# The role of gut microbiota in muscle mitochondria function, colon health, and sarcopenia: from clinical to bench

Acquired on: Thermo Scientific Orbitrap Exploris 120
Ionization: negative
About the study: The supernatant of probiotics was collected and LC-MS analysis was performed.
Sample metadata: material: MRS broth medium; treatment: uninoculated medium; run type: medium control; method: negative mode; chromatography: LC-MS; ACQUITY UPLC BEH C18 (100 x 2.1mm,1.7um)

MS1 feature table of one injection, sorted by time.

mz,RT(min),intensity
446.6,4.31,2.4e5
804.4,4.31,2.3e5
512.7,4.31,2.1e5
624.2,4.31,2.1e5
851.4,4.31,2.0e5
467.7,4.31,1.6e5
513.2,4.31,1.4e5
688.4,4.31,9.9e4
647.3,4.31,9.5e4
726.3,4.31,8.8e4
403.1,4.31,8.1e4
765.9,4.31,6.8e4
710.4,4.31,6.6e4
125.0,4.32,6.3e5
248.0,4.32,6.0e5
346.1,4.32,3.3e5
734.3,4.32,3.3e5
749.4,4.32,3.1e5
457.5,4.32,2.8e5
421.1,4.32,2.1e5
332.1,4.32,1.5e5
458.0,4.32,1.5e5
604.2,4.32,1.5e5
501.2,4.32,1.1e5
189.0,4.33,1.7e6
430.2,4.33,1.3e6
779.9,4.33,1.1e6
780.4,4.33,9.3e5
378.2,4.33,5.6e5
618.3,4.33,4.8e5
840.9,4.33,2.9e5
314.0,4.34,7.8e5
629.1,4.34,7.5e5
618.8,4.34,3.5e5
274.0,4.35,1.2e6
255.0,4.35,9.2e5
255.2,4.35,5.5e5
229.0,4.35,5.2e5
503.0,4.36,1.7e6
311.0,4.36,1.7e6
